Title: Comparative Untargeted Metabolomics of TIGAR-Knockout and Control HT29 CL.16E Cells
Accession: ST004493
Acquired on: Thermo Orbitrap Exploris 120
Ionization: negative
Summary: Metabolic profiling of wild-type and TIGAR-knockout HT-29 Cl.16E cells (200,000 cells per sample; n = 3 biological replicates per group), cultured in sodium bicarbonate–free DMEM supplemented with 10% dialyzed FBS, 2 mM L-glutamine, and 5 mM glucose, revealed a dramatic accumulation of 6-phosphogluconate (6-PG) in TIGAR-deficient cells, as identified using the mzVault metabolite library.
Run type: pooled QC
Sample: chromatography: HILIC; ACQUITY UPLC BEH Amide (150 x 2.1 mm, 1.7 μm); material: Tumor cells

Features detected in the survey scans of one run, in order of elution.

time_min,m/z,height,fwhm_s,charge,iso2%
5.00,542.0808,8.9e5,2,1,-
5.00,78.9590,7.5e5,1,-,-
5.00,114.0561,4.8e6,1,-,-
5.01,111.0088,4.3e6,1,-,-
5.01,132.0300,8.9e5,2,-,-
5.02,111.0088,5.2e6,2,1,-
5.02,253.0929,2.3e6,2,1,-
5.03,128.0353,5.9e6,1,-,-
5.04,183.9675,1.7e6,5,-,-
5.04,243.0275,1.0e6,4,-,-
5.04,288.1202,5.0e5,4,-,-
5.04,78.9590,1.5e6,2,-,-
5.04,344.0705,5.8e5,2,-,-
5.05,184.0017,9.0e5,2,-,-
5.05,88.0404,7.1e5,2,-,-
5.05,352.0450,2.2e6,3,1,10
5.05,168.0278,4.4e6,3,-,-
5.05,337.0631,2.4e6,4,-,-
5.05,182.9672,8.8e5,1,-,-
5.06,171.0411,5.8e5,3,-,-
5.06,164.9550,2.3e6,7,1,-
5.06,110.9853,1.3e6,3,-,-
5.06,353.0363,8.9e5,4,-,-
5.06,266.9399,8.7e5,4,-,-
5.06,183.9707,7.9e5,5,-,-
5.06,226.9963,6.9e5,6,-,-
5.06,534.0971,5.8e5,3,-,-
5.07,119.0170,5.4e6,2,-,-
5.07,78.9590,3.3e6,5,-,-
5.07,287.0522,2.1e6,5,1,-
5.07,359.0442,8.2e5,3,-,-
5.07,280.0204,7.9e5,2,-,-
5.07,223.0360,7.9e5,4,-,-
5.07,188.9626,5.5e5,5,-,-
5.07,260.0711,5.5e5,5,-,-
5.07,112.9611,1.9e6,4,-,-
5.07,203.0673,8.1e5,2,-,-
5.07,533.1128,7.7e5,3,1,-
5.07,673.2311,7.6e5,4,1,-
5.07,614.1239,7.5e5,2,-,-
5.07,578.1348,6.7e5,2,-,-
5.08,168.0278,4.2e6,4,1,-
5.08,219.0623,1.8e6,2,-,-
5.08,331.0551,1.6e6,4,-,-
5.09,558.0645,1.3e6,2,1,-
5.09,435.1730,7.7e5,2,1,-
5.09,561.1079,6.7e5,3,-,-
5.09,377.0654,6.1e5,3,-,-
5.09,180.0779,5.2e5,3,-,-
5.09,565.0919,5.1e5,6,-,-
5.10,198.0327,1.6e6,39,-,-
5.10,607.0881,1.2e6,2,-,-
5.10,307.0337,7.2e5,3,-,-
5.10,224.0677,5.0e6,3,1,-
5.10,585.1056,4.5e6,2,1,7
5.10,272.0889,3.5e6,3,1,-
5.10,256.0398,1.5e6,3,-,-
5.10,385.0124,1.1e6,3,-,-
5.10,601.0797,9.9e5,2,1,18
5.10,293.0991,8.2e5,2,-,-
5.10,430.0753,5.8e5,3,-,-
5.10,258.0554,1.3e6,3,-,-
5.10,282.0560,5.7e5,3,2,-
5.10,712.1612,5.1e5,3,-,-
5.11,162.9579,6.3e6,4,-,-
5.11,336.0508,3.0e6,2,1,75
5.11,112.9611,1.9e6,2,-,-
5.11,182.0224,1.3e6,8,-,-
5.11,87.0087,8.4e5,7,-,-
5.11,243.0987,8.4e5,2,-,-
5.11,240.8708,7.2e5,3,-,-
5.11,515.1022,6.6e5,4,-,-
5.11,424.0485,5.4e5,5,-,-
5.11,376.1009,1.8e6,2,1,-
5.12,241.0119,2.7e6,2,1,-
5.12,275.0344,1.0e6,3,1,-
5.12,370.0378,9.8e5,4,-,-
5.12,238.8701,6.0e5,2,-,-
5.12,209.0303,5.9e5,2,-,-
5.12,356.8811,5.8e5,2,-,-
5.12,331.0438,5.3e5,5,-,-
5.12,305.0450,5.7e6,17,-,-
5.12,194.9058,2.4e6,2,-,-
5.12,319.0242,2.4e6,2,-,-
5.12,273.0381,2.2e6,2,-,-
5.12,96.9601,2.0e6,1,-,-
5.12,135.9451,1.9e6,4,-,-
5.12,253.0466,1.4e6,5,-,-
5.13,119.0170,6.6e6,4,-,-
5.13,254.9912,5.2e6,2,1,-
5.13,291.0293,1.7e6,2,-,-
5.13,762.0290,8.0e5,2,-,-
5.13,111.0200,4.3e6,1,-,-
5.13,353.0290,4.0e6,3,1,6
5.13,96.9774,8.1e5,88,-,-
5.14,162.9579,6.6e6,1,1,-
5.14,422.0255,1.7e6,4,1,-
5.14,133.0143,3.5e6,3,-,-
5.14,495.0505,1.0e6,3,-,-
5.14,112.9611,2.3e6,4,-,-
